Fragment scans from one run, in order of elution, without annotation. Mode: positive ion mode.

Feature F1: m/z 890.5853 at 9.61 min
strong (>30%): 466.3271 467.3291
medium (5-30%): 294.3129 448.3153 468.3311 312.3240 469.2267 155.0097 142.0248 295.3194
weak (<5%): 449.3250 198.0507 423.2833 470.2338

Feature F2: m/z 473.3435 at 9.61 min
strong (>30%): 473.3442
medium (5-30%): 339.2867 134.9799
weak (<5%): 471.2442 108.0843 337.2747 340.2918 107.0884 187.0405 294.3219 177.1645 379.2814 145.0992 244.9546

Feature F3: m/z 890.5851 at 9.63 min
strong (>30%): 466.3278
medium (5-30%): 467.3323 312.3243 294.3139 448.3174 468.3346 295.3222 155.0084 198.0521
weak (<5%): 449.3217 469.2326 120.0808 313.3291 469.2814

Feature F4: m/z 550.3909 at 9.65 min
strong (>30%): 184.0747
medium (5-30%): 104.1081 550.3914 185.0775 367.3221
weak (<5%): 125.0002 532.3788 242.9934

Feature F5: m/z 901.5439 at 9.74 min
strong (>30%): 339.2842 169.0235 433.2643
medium (5-30%): 340.2877 473.2574 112.9991 187.0343 434.2685 265.2491 474.2573 447.2419 170.0281
weak (<5%): 341.2926 266.2509

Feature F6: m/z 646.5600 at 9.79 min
strong (>30%): 210.1879 227.2142 385.3148
medium (5-30%): 402.3399 403.3343 646.5570 384.3315 420.3517 102.0679 283.2692 124.0829 166.0954 630.5319 133.0864

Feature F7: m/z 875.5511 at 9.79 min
strong (>30%): 169.0284 313.2772 339.2934
medium (5-30%): 433.2755 187.0383 314.2818 340.2964 407.2610 113.0005 170.0325 408.2579 265.2547 423.3465 341.3014

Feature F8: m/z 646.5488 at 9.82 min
strong (>30%): 210.1843 227.2111 385.3089 402.3368 177.1123 309.2737 144.0741 646.5415
medium (5-30%): 133.0838 420.3440 283.2595 166.0875 228.2109 630.5266

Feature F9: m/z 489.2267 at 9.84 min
strong (>30%): 150.9445 487.3580 168.9540
medium (5-30%): 475.2150 320.3300 321.2040 204.9802 186.9656 338.3335 224.9799 242.9921 339.2177 320.1704 321.2382

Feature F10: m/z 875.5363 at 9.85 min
strong (>30%): 169.0253 339.2877 313.2742
medium (5-30%): 407.2514 314.2735 340.2923 187.0362 433.2687 112.9976 469.2230 177.1160 408.2578
weak (<5%): 309.2780 447.2485

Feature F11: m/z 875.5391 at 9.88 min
strong (>30%): 169.0254 339.2883 313.2697
medium (5-30%): 187.0332 433.2650 407.2535 112.9991 309.2769 314.2750 427.2106 340.2931 473.2564 133.0862 265.2503

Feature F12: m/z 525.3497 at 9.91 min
strong (>30%): 525.3474 341.3033 184.0724
medium (5-30%): 339.2820 342.3075 168.9608 523.2839 354.2992 179.9457 389.2479 447.2545 199.8783 250.1821 229.9246

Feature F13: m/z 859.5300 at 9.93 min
strong (>30%): 169.0232 339.2839
medium (5-30%): 447.2386 559.2812 433.2631 112.9979 340.2884 187.0337 495.2360 409.2621 411.2786 453.2292 313.2711 341.2869

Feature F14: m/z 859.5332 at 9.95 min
strong (>30%): 169.0237 339.2836 433.2641 112.9990 559.2809
medium (5-30%): 340.2878 560.2858 447.2403 453.2237 170.0249 171.0275 187.0335 184.0712 561.2822

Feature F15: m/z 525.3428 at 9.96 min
strong (>30%): 525.3419 341.2993 184.0713
medium (5-30%): 133.0831 342.3022 169.0244 144.0719 354.2934 505.3159 327.2020 155.0071 226.1176 229.1014 301.1396

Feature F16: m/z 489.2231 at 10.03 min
strong (>30%): 487.3550
medium (5-30%): 192.9524 186.9675 150.9461 337.1908 451.2127 242.9957 476.2238 475.2072 227.1448 278.2926 415.1838 120.0768 151.9433

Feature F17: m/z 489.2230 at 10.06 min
strong (>30%): 487.3533 186.9643
medium (5-30%): 168.9548 150.9446 320.3283 224.9810 451.2025 133.1067 337.2056 357.2217 162.1400 190.9849 206.9639 274.0873

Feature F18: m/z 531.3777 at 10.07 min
strong (>30%): 531.3793
medium (5-30%): 490.7432 147.1161 176.1392 433.2003 268.9613 471.2199 489.2145 357.2365 102.0650 482.2986 482.9099 177.1103 168.9516

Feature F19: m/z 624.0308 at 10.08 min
strong (>30%): 622.0284
medium (5-30%): 540.0043 477.9880
weak (<5%): 558.0140 393.9701

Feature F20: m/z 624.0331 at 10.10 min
strong (>30%): 622.0291
medium (5-30%): 540.0045
weak (<5%): 477.9885 393.9691 558.0150 475.9917

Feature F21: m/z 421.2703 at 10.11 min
strong (>30%): 169.0248 113.0004 155.0103
medium (5-30%): 135.1162 97.0993 313.2744 148.1269 196.2278 248.9811 192.9558 130.9973 167.0993 151.0736 123.1180

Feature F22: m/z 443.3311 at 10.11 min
strong (>30%): 443.3317
medium (5-30%): 169.0255 313.2708 441.2373 164.0173 215.0375 194.1268 314.9428 201.0860 193.1630 331.2378 213.1278 172.9401 218.0955

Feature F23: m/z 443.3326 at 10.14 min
strong (>30%): 443.3321
medium (5-30%): 169.0238 313.2613 95.0846 226.1802 153.0566 203.0355 165.0908 301.0766 166.0936 317.1975 134.1672 190.9482 261.1196

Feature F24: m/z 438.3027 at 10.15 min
strong (>30%): 112.9995 327.2870 169.0262
medium (5-30%): 328.2903 155.0130 170.0305 271.2554 266.2810 97.1013 187.0332 211.1829 313.2817 328.3391 160.9843

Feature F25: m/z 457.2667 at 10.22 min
strong (>30%): 457.2674 191.0050 363.2901 112.9984
medium (5-30%): 134.9824 169.0230 423.2130 365.3039 319.2127 335.1665 428.2619 175.0112 156.0939 123.1180

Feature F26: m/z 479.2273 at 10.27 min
strong (>30%): 479.2270
medium (5-30%): 169.0254
weak (<5%): 113.0018 366.3097 342.3029 360.2003 447.2195 152.0524 159.0356 227.0629 136.0584 387.1589 449.2498 476.2710

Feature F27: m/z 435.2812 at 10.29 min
strong (>30%): 112.9984 169.0239
medium (5-30%): 170.0265
weak (<5%): 95.0849 94.9878

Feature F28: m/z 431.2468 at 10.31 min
strong (>30%): 169.0236 112.9979
medium (5-30%): 431.2483 191.0047 233.1173 191.0722 147.0446 139.0117 305.2857 199.0146
weak (<5%): 93.0689 176.9911 354.8223 370.2060

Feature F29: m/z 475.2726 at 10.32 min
strong (>30%): 475.2717 341.2999 134.9799
medium (5-30%): 339.2813 209.0148 473.2560 342.3057 455.2503 381.2953 443.2501 169.0249 176.9895 343.3008 112.9990

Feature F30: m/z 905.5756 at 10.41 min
strong (>30%): 169.0237 341.3008 435.2816
medium (5-30%): 342.3040 475.2730 339.2831 112.9983 187.0347 436.2859 473.2598 433.2654 497.2602
weak (<5%): 267.2641 343.3059

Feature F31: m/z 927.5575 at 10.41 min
strong (>30%): 475.2733
medium (5-30%): 476.2768 473.2556 134.9799 474.2599
weak (<5%): 341.3018 477.2784 363.2841

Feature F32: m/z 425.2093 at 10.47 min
strong (>30%): 169.0237 112.9990 313.2693 425.2087
medium (5-30%): 365.1883 366.1888 314.2719 170.0258 282.1323 281.1282 207.0659 132.9966 210.9290 142.9865

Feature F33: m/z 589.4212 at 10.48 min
strong (>30%): 589.4217
medium (5-30%): 558.0131 479.2346
weak (<5%): 267.2850 475.2699 324.9018 239.9599 224.0576 109.1108 133.0883 377.0956 258.9681 350.9168 311.3030

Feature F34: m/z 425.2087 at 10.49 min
strong (>30%): 169.0235 112.9991 313.2693 425.2066
medium (5-30%): 365.1887 314.2722 139.0175 101.0214 228.1915 378.2738 95.0818 187.9343 211.1855 169.0498

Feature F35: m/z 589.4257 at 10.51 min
strong (>30%): 589.4259
medium (5-30%): 260.9629 239.9651 325.0003 270.9887 212.9251 341.3013 260.0030 169.0310 163.1199 236.2324 136.0665 475.9894 120.0800

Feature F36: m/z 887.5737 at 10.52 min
strong (>30%): 169.0258 341.3024
medium (5-30%): 435.2835 113.0006 342.3073 437.3031 436.2889 475.2794 170.0268 187.0347 171.0312 339.2849 476.2761 438.2985

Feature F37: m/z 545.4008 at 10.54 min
strong (>30%): 545.4003
medium (5-30%): 119.0866 177.1092 194.1107 284.2646 469.1878
weak (<5%): 169.0242 487.2747 223.0343 218.1277 488.3050 543.0641 238.9593 441.1632

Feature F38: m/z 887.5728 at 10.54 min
strong (>30%): 169.0253 341.3019
medium (5-30%): 435.2830 475.2793 187.0347 113.0007 342.3063 433.2745 436.2928 343.3101 123.1180 437.2880 476.2776 185.0187

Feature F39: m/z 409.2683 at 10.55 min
strong (>30%): 113.0002 169.0252
medium (5-30%): 244.9514 136.9987 94.9896 109.0993 188.9292 242.9530 131.9979 99.1174 175.1176 124.1191 150.9441 207.9736

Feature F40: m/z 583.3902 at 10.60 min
strong (>30%): 583.3896
medium (5-30%): 558.0132 144.0738 393.9667 329.2402 169.0288 453.0114 371.2303 198.0727 341.3029 252.1559 487.1870 271.1491 339.7317

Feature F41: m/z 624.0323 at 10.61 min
strong (>30%): 622.0285
medium (5-30%): 540.0048 477.9876
weak (<5%): 558.0156 475.9925 455.9857

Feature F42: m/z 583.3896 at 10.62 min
strong (>30%): 583.3915
medium (5-30%): 558.0093 169.0240 341.3008 132.1008 476.0026 389.2566 447.2899 311.1831 342.3098 468.2112 301.1372 210.9281 144.0764

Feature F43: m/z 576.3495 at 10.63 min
strong (>30%): 576.3481
medium (5-30%): 447.2913 574.3365 133.0819 216.0981 464.2150 404.2087 147.1126 467.1622 477.2148 557.2940 272.9209 313.2132 315.9773

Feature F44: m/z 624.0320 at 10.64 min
strong (>30%): 622.0288
medium (5-30%): 540.0047
weak (<5%): 477.9877 558.0151 393.9693

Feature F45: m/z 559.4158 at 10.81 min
strong (>30%): 559.4152
medium (5-30%): 342.3121 133.0826
weak (<5%): 281.9645 317.9767 113.0016 147.0378 498.2194 280.9841 539.0183 125.0599 144.0713 179.1041 210.1133

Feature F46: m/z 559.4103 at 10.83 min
strong (>30%): 559.4089
medium (5-30%): 144.0796 555.5867 143.0031 393.2257 263.0609 498.2439 163.9420 208.1257 259.8468 362.2107 405.0917 309.1253 133.0791

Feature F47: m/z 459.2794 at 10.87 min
strong (>30%): 459.2790
medium (5-30%): 191.0055 112.9963 457.3437 155.0093 327.2867 169.0240 457.2592 427.2522 367.3088 155.1306 107.0835 271.0783 134.9793

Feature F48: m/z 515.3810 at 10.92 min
strong (>30%): 515.3806
medium (5-30%): 190.9737 172.9627 342.2997 169.0229 341.2949 363.1731
weak (<5%): 460.2630 229.0133 146.0008 230.9516 295.1788 187.0891 224.1542

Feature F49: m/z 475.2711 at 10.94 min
strong (>30%): 475.2699 341.2989 134.9792
medium (5-30%): 209.0161 251.0430 473.2522 342.2981 307.1045 381.2907 443.2426 210.0195 341.3446
weak (<5%): 364.1693 169.0256

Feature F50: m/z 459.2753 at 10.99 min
strong (>30%): 459.2763 191.0038
medium (5-30%): 134.9797 165.0887 337.1983 367.3071 319.1861 169.0195 457.2562 365.2969 149.0904 437.1247 354.1628 166.0881

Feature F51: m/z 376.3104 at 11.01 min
strong (>30%): 376.3112
medium (5-30%): 335.1568 337.1599 336.1583 334.1611 189.0033 172.9852 351.1616 167.0335 333.1404 152.9924 160.1175 333.2246 200.8258

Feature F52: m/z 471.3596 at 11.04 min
strong (>30%): 471.3592
medium (5-30%): 341.2997 169.0240 134.9792 342.3019 251.0432 307.1033
weak (<5%): 209.0172 308.1550 319.0954 360.7222 170.0349 189.1245 163.0349

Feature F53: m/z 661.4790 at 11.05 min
strong (>30%): 661.4808
medium (5-30%): 177.1101 358.1605 602.3555 490.2440 497.2690 386.2217 169.0203
weak (<5%): 319.1680 193.0455 355.2104 542.3469 243.9705 264.1198

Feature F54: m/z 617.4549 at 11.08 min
strong (>30%): 617.4558 540.0006
medium (5-30%): 558.0144 475.9897 415.9625 477.9834 413.9778 335.1693 331.9539 289.9408
weak (<5%): 455.9906 395.9647 287.9403 337.1580

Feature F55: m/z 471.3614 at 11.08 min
strong (>30%): 471.3613
medium (5-30%): 341.3010 169.0233 339.2831 112.9983 363.1725 251.0425 134.9802 342.3060 381.2950 380.3125 135.1171
weak (<5%): 97.0990 135.0848

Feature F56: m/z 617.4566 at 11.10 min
strong (>30%): 617.4555
medium (5-30%): 540.0017 477.9908 455.9864 558.0116 393.9736
weak (<5%): 351.9541 133.0834 335.1572 413.9789 475.9929 267.9371 411.9837 415.9730

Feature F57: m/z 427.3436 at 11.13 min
strong (>30%): 427.3392
medium (5-30%): 165.0914 149.0940
weak (<5%): 163.1142 119.0845 177.0917 203.1416 172.9857 203.1052 192.0201 189.0952 133.9822 425.2193 169.0260

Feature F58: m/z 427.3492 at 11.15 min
strong (>30%): 165.0891
medium (5-30%): 166.0884 191.1033 177.0915 169.0232 163.1098 261.0554 172.9882 205.1204 158.0845 189.0927 166.1122 153.0886 199.0209

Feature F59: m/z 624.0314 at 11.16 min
strong (>30%): 622.0287
medium (5-30%): 540.0046 477.9887
weak (<5%): 558.0147 455.9850 475.9912

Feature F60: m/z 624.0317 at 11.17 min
strong (>30%): 622.0291
medium (5-30%): 540.0048
weak (<5%): 477.9874 558.0148 393.9689 475.9914

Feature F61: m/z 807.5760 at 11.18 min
strong (>30%): 807.5778
medium (5-30%): 481.2629 184.0697 268.9740 475.2451 341.3023 477.2726 573.3056 476.2458 497.2628 434.1107 389.1797 633.3567 130.0503

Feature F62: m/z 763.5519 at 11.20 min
strong (>30%): 763.5503
medium (5-30%): 481.2663
weak (<5%): 483.2825 761.4515 701.4365 702.4279 112.9995 616.1810 475.1746 529.2975 554.3368 501.2836 702.9074 147.0716

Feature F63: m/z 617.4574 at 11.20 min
strong (>30%): 617.4584 540.0043 477.9893 558.0159
medium (5-30%): 393.9647 455.9869 475.9927 331.9531 481.2650 117.0918 288.8656 349.9623 269.9303 337.2067

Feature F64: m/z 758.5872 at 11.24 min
strong (>30%): 184.0715
medium (5-30%): 185.0745 169.1947 302.2742 221.1360 459.2794 133.0850 581.8128 170.2080 370.2092 111.0868 424.1822 481.2756 188.1020

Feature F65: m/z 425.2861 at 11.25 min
strong (>30%): 425.2852
medium (5-30%): 313.2691 113.0004
weak (<5%): 203.1082 295.1948 331.2151 313.2004 381.2329 187.0375 271.1650 263.0790 210.0597 89.8646 348.7482

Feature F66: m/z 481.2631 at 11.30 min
strong (>30%): 481.2649 449.2373 156.9628
medium (5-30%): 451.2556 169.0268 196.9934 124.9378 450.2427 112.9999 155.9562 187.9465 367.3204 187.0356 182.9793

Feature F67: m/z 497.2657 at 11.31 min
strong (>30%): 497.2621 465.2332 156.9619
medium (5-30%): 441.2124 442.2127 212.9888 495.2417 466.2332 124.9361 169.0266 184.0719 260.9081 282.9553 139.0738

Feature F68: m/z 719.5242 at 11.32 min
strong (>30%): 719.5239
weak (<5%): 363.2834 184.0697 401.1237 169.0239 694.8189 381.2946 313.2302 343.9944 640.3684 144.0807 353.1609 307.2119 461.2085

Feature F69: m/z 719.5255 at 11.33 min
strong (>30%): 719.5255
weak (<5%): 169.0242 184.0731 515.7164 714.3260 95.0884 698.0933 286.8791 184.0324 376.1500 611.2466 177.1092 637.3498 287.9473

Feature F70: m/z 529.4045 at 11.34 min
strong (>30%): 529.4050
weak (<5%): 213.0735 124.0815 184.0566 156.0094 236.1315 204.0194 293.1414 354.0062 418.2062 249.0751 251.1720 251.8655 132.0230

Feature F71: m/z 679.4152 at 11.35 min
strong (>30%): 679.4159
medium (5-30%): 676.5005 677.5091 327.2246 182.1147 177.1066 382.8296
weak (<5%): 564.9546 221.1118 375.2199 267.1182 351.2480 147.1198 277.9734

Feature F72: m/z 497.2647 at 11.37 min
strong (>30%): 497.2623 156.9604 441.2193 169.0266 221.0424 465.2302 284.9722
medium (5-30%): 466.2307 286.9344 495.2635 112.9993 234.9342 463.2205 274.9281

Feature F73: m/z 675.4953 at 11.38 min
strong (>30%): 675.4961
weak (<5%): 475.2624 323.1815 331.2088 459.2763 133.0818 593.4124 235.7911 337.2207 343.2139 184.0707 326.8834 338.1851 593.1524

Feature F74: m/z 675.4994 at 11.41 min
strong (>30%): 675.5003
weak (<5%): 323.1818 295.1700 376.8935 507.0512 573.8293 324.1814 631.3873 437.2391 525.2197 347.7473 465.3123 405.1314 496.2937

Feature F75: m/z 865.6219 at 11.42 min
strong (>30%): 865.6201
medium (5-30%): 459.2751
weak (<5%): 527.2325 354.2270 101.1083 228.1788 519.3478 524.1470 483.3337 431.2555 641.0740 603.5652 119.0194 484.1950

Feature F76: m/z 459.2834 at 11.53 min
strong (>30%): 459.2839 191.0072
medium (5-30%): 165.0936 365.3047 427.2567 134.9837 169.0272 112.9985 368.3206 139.0226 439.1390 366.3034 252.0899 169.0554

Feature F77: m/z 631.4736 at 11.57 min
strong (>30%): 631.4745
weak (<5%): 310.9555 349.1750 536.0834 311.8907 624.1761 294.8664 211.0640 306.2310 145.1041 157.8822 241.8350 354.1931 576.3992

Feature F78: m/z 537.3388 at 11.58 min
strong (>30%): 537.3384
medium (5-30%): 425.2150 535.3238 213.0764 365.1903 265.2480 477.3159 497.2801 478.3214 423.1963 366.1945 251.0502 268.9738 426.2169

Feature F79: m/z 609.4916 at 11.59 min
strong (>30%): 327.2255
medium (5-30%): 169.1954 328.2308 124.0794 329.2355 213.2175 191.1380 309.1169 549.3317 586.6620 222.1567 183.1115 550.3618 221.1387

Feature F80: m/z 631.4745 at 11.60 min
strong (>30%): 631.4746
weak (<5%): 591.1613 327.2265 364.9777 628.7986 376.8295 553.5471 607.6312 124.0822 463.2461 168.1032 287.2029 359.2434 604.4113

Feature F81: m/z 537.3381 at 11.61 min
strong (>30%): 537.3406 535.3236
medium (5-30%): 477.3148 425.2141 365.1901 265.2537 423.1997 363.1747 479.3425 313.0867 195.0625 407.2064 268.9674 366.1935

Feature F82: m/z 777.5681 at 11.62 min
strong (>30%): 777.5676
medium (5-30%): 497.2548 286.9827
weak (<5%): 268.9726 495.2477 288.9759 282.9837 300.9988 296.9966 313.0131 270.9738 200.9433 406.3266 280.9723

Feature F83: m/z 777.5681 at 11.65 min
strong (>30%): 777.5674
weak (<5%): 268.9685 280.9657 282.9873 300.9971 495.2234 493.2191 266.9889 184.0724 497.2585 286.9794 285.9736 302.9872 242.9484

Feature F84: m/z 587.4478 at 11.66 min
strong (>30%): 587.4493 299.1392
medium (5-30%): 300.1424
weak (<5%): 530.3414 253.9618 286.1306 558.0165 211.0842 280.1488 208.1172 257.1235 172.7872 201.0381 301.1502

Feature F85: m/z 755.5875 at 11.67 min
strong (>30%): 184.0741 301.2724 475.2507 133.0851
medium (5-30%): 169.1924 213.2178 613.5520 146.9792 197.1703 373.2208 193.1507 363.2923 213.1223 259.0975

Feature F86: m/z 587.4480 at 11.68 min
strong (>30%): 587.4484
medium (5-30%): 299.1394
weak (<5%): 558.0161 300.1411 530.3338 310.0169 572.3026 305.2475 137.0539 584.7668 197.0950 475.9896 211.1305 213.1049

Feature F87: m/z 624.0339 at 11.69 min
strong (>30%): 622.0300
medium (5-30%): 540.0065
weak (<5%): 477.9876 558.0159 393.9705

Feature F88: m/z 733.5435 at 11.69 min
strong (>30%): 733.5414 184.0730
medium (5-30%): 124.9999
weak (<5%): 231.0977 351.2572 185.0762 125.0379 313.2804 188.1032 250.1119 368.8575 73.0435 650.3840 304.1198

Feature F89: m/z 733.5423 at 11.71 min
strong (>30%): 733.5421 184.0731
weak (<5%): 185.0775 360.3216 174.0777 340.7827 610.6481 414.2488 195.0353 169.0219 61.9919 166.0681 320.2462 195.1325

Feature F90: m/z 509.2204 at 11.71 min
strong (>30%): 509.2201
medium (5-30%): 395.3527 184.8845 449.2417 111.1206 211.0611 341.0193 209.0807 123.1154 460.3266 79.9899 429.1021 125.0956 425.8512

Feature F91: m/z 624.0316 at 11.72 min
strong (>30%): 622.0298
medium (5-30%): 540.0052
weak (<5%): 477.9883 558.0162 475.9927 393.9696

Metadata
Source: Homo sapiens
Instrument: maXis
Run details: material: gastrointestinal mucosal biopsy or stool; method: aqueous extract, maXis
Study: Human dataset
Keywords: Human, Gastrointestinal tract
